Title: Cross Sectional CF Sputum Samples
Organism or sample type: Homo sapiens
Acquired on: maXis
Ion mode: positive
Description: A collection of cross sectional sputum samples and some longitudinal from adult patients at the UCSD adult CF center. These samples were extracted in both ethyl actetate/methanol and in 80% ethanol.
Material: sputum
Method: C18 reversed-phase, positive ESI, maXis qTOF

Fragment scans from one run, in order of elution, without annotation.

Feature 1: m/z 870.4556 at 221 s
strong (>30%): 398.1673 628.3291 629.3326 640.2926 739.3601 870.4626
medium (5-30%): 136.0767 497.2369 622.2888 642.2924

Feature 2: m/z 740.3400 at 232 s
strong (>30%): 279.1326
medium (5-30%): 86.0972 203.1015 215.1346 280.1373 281.1389 300.1582 525.2986 528.3439 529.3508

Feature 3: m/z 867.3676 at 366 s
strong (>30%): 453.1674 454.1700
medium (5-30%): 249.1554 277.1856 375.6827 437.1870 455.1671
weak (<5%): 317.2108 405.1082 438.1900

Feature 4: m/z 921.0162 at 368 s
strong (>30%): 86.0961 104.1090 190.0604 243.1332 261.1382 374.2254 487.3063 488.3435 518.2914 616.3566

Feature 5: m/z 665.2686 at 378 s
strong (>30%): 286.9879 665.2609
medium (5-30%): 124.9375 143.0815 171.1137 226.1151 321.0858 347.1967 485.2081 520.2360

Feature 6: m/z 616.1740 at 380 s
strong (>30%): 337.2729 557.1585 616.1786
medium (5-30%): 91.0544 176.1540 261.0460 338.2782 440.2166 473.1958 601.0083

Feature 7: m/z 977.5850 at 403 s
strong (>30%): 313.2729 339.2857 454.2923
medium (5-30%): 210.0049 314.2739 340.2884 436.2795 455.2929 456.3039 476.2831

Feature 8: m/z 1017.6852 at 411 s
strong (>30%): 496.3374 522.3542
medium (5-30%): 104.1081 184.0735 480.3055 497.3393 518.3221 523.3548 544.3320 1017.6827

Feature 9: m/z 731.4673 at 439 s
strong (>30%): 184.0728
medium (5-30%): 119.8857 160.0971 161.0064 268.2230 339.2879 381.7759 382.2654 450.3411 467.3991

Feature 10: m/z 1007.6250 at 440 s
strong (>30%): 482.3214 526.2851 527.2926
medium (5-30%): 184.0748 341.3065 464.3110 465.3270 483.3245 524.3699 525.3727

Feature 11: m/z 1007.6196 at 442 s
strong (>30%): 482.3234 526.2854
medium (5-30%): 184.0704 341.3055 342.3015 464.3123 483.3275 504.2984 524.3738 527.2822

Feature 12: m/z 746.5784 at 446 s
strong (>30%): 104.1067 184.0730 605.5488
medium (5-30%): 136.0760 185.0726 223.1649 387.2913 487.2744 505.2547 546.3554

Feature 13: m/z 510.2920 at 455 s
strong (>30%): 167.9790 449.2358 510.2926
medium (5-30%): 87.0472 104.1093 155.0112 184.0724 185.9883 367.3130 450.2350

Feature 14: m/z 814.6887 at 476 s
strong (>30%): 184.0724
medium (5-30%): 86.1040 120.9679 186.0896 204.0814 208.0010 629.5450 657.2284 697.5348 812.6568

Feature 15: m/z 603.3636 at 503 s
strong (>30%): 313.1771
medium (5-30%): 124.1212 314.1794 315.1819 331.1875 332.1869 349.2035 435.3653 499.4858 538.3275

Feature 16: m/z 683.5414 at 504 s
strong (>30%): 353.2650 354.2680
medium (5-30%): 85.9306 277.0900 288.0533 350.2096 390.0747 395.3183 565.3188 567.3508

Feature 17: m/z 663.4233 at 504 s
strong (>30%): 333.1441
medium (5-30%): 120.0752 133.1036 136.0739 151.0530 184.0757 334.1489 353.2621 370.1591 373.2136

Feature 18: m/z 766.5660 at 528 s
strong (>30%): 184.0744
medium (5-30%): 146.9819 164.0086 185.0788 216.9230 265.2517 469.2659 577.5136 578.5273 711.5152

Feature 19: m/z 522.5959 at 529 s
strong (>30%): 522.5983
medium (5-30%): 163.0078 183.9604 229.2043 258.1052 265.2535 270.2686 339.2881 340.3228 457.3288

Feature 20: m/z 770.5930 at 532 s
strong (>30%): 184.0741
medium (5-30%): 124.9997 146.9807 164.0061 185.0786 195.0054 577.5173 578.5098 632.5835 768.4738

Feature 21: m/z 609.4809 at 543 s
strong (>30%): 327.2284
medium (5-30%): 104.1232 141.9139 176.0689 195.0644 262.2528 326.2320 328.2297 435.1416 553.3588

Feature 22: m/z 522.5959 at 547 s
strong (>30%): 522.5957
medium (5-30%): 104.1071 167.0453 184.8866 240.2626 270.3122 301.2101 325.0879 335.1938 339.2907

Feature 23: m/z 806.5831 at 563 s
strong (>30%): 184.0732
medium (5-30%): 86.0929 111.1258 146.9825 168.0410 186.0940 361.2722 589.7511 625.5109 749.5118

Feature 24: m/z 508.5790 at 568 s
strong (>30%): 508.5781
medium (5-30%): 95.0847 99.1217 130.1342 187.0604 188.0486 195.9648 222.1418 270.3117 365.1351

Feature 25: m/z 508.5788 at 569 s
strong (>30%): 508.5797
medium (5-30%): 90.9780 135.0023 162.0549 193.1561 204.1436 225.2131 266.1640 283.1885 382.2967

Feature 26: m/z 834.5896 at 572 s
strong (>30%): 184.0712 236.2365 264.2667 492.4783 493.4827 816.5795
medium (5-30%): 207.9971 265.2702 462.4579 474.4675

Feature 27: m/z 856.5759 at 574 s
strong (>30%): 184.0730 856.5741
medium (5-30%): 93.0681 164.0070 208.0250 754.5543 797.5269 839.8125 854.6992 854.8168

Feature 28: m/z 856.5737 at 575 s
strong (>30%): 184.0743 856.5740
medium (5-30%): 186.1185 374.1476 588.2557 671.5265 702.4927 797.4421 853.6797 854.5557

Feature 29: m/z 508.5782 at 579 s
strong (>30%): 508.5797
medium (5-30%): 133.1036 168.0538 258.2746 391.2180 418.3466 442.0692 449.2326 477.4537 505.9083

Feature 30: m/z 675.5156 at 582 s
strong (>30%): 675.5151
medium (5-30%): 184.0753 321.2383 377.2653
weak (<5%): 87.8876 163.9688 207.1142 322.2397 469.3617 511.2840

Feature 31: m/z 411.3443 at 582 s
strong (>30%): 411.3429
medium (5-30%): 184.9839 189.0153 233.0215 241.8274 278.1173 335.3249 355.7573 388.4160 409.3452

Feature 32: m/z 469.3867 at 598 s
strong (>30%): 466.5348 469.3847
medium (5-30%): 87.0399 115.1069 184.8894 212.2350 409.0678 439.0779 466.9746 467.5363

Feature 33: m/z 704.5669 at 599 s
strong (>30%): 117.0919 184.0732 339.2895
medium (5-30%): 200.1279 215.1467 339.3448 340.2945 371.0971 561.5227 562.5214

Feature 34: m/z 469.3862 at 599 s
strong (>30%): 469.3863
medium (5-30%): 466.5301
weak (<5%): 147.9905 155.0099 201.0515 228.2038 244.8510 307.1389 311.8355 467.5418

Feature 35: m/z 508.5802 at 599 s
strong (>30%): 508.5794
medium (5-30%): 86.1059 139.0742 239.0965 256.2995 270.3271 282.1698 320.1466 421.2801 502.1649

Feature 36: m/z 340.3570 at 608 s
strong (>30%): 340.3560
medium (5-30%): 88.0748 90.9780 135.0117 148.0991 210.0799 214.1301 216.0981 293.2010 296.1583

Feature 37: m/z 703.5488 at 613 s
strong (>30%): 184.0750 339.2901 703.5395
medium (5-30%): 155.1905 165.1674 184.1117 241.2991 264.2771 308.2859 345.7798

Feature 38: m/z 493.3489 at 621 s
strong (>30%): 109.0982 127.1111 253.0378 309.0997 327.2527 328.2577 349.2338 350.2387 365.1705 493.3416

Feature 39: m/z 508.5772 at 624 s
strong (>30%): 142.9358 508.5762
medium (5-30%): 176.9298 183.0476 254.2870 314.1100 335.1498 390.8642 443.4034 506.5630

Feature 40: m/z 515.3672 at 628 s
strong (>30%): 515.3688
medium (5-30%): 125.0573 142.9359 184.9239 187.9967 251.2840 256.9053 287.1579 414.1562 513.4063

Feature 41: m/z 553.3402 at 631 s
strong (>30%): 497.2772 550.6260 551.6312
medium (5-30%): 142.9414 216.9354 282.3187 299.9207 348.9024 441.2131 498.2849

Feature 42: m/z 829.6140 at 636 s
strong (>30%): 829.6121
medium (5-30%): 131.0292 184.0796 203.1252 241.0733 259.9575 418.9280 531.3641 657.5002 827.5336

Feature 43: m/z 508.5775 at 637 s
strong (>30%): 508.5764
medium (5-30%): 88.0478 90.9741 91.0531 142.9410 201.0001 256.2927 269.2473 410.3826 469.3246

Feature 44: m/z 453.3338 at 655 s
strong (>30%): 187.0369 188.0404
medium (5-30%): 90.9781 135.0078 148.0074 181.0791 184.8894 205.0449 229.0994 453.3277

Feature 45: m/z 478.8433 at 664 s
strong (>30%): 123.0163 132.9867 135.0024 158.9648 176.0663 206.8938 216.9225 226.9545 242.1519 415.2947

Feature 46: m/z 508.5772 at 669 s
strong (>30%): 508.5790
medium (5-30%): 176.0662 183.0475 206.8937 216.9209 217.0194 242.8482 247.2452 388.2117 439.1855

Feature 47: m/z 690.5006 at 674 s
strong (>30%): 216.9191 226.9536 690.4983
medium (5-30%): 147.0509 218.9271 219.0330 271.2539 317.8721 433.0125 472.9293

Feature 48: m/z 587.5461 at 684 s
strong (>30%): 587.5454
medium (5-30%): 85.1015 106.9638 158.9655 162.9965 205.0420 210.8900 216.9264 296.0703 315.0196

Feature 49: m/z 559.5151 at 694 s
strong (>30%): 559.5118
medium (5-30%): 158.9596 160.0291 176.0660 185.8904 206.8981 216.9204 226.9489 233.0224 395.1948

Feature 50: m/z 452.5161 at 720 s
strong (>30%): 452.5170
medium (5-30%): 90.9778 135.0042 173.1010 207.2086 215.2574 240.0130 254.0464 270.3285 395.2391

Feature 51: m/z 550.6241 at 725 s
strong (>30%): 254.2846 282.3177 550.6273
medium (5-30%): 216.9245 218.9157 220.9528 226.2600 256.2542 268.2571 494.5615

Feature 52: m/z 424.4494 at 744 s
strong (>30%): 424.4493
medium (5-30%): 87.9827 90.9799 135.0078 162.0525 170.1607 172.1683 173.1716 189.0534 200.2034

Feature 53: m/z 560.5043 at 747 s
strong (>30%): 560.5086
medium (5-30%): 134.9973 158.9649 176.0638 181.0763 200.9526 221.9230 226.9639 493.4446 558.5655

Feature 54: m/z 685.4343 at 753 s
strong (>30%): 560.4946 685.4291
medium (5-30%): 90.9798 216.9214 218.9169 289.9624 344.8556 383.1443 443.2189 562.4979

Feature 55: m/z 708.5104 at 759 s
strong (>30%): 495.2646 551.3279 552.3280 607.3891 608.3909 663.4512 664.4589
medium (5-30%): 553.3369 609.3917 665.4693

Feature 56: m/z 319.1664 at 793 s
strong (>30%): 319.1649
medium (5-30%): 90.0928 213.1112 215.1008 236.1040 237.1130 278.1449 280.1565 302.1316 317.1615

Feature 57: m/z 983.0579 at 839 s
strong (>30%): 922.0109
medium (5-30%): 124.0326 181.0815 600.9505 689.7213 724.7100 814.1899 830.9747 923.0130 924.0422
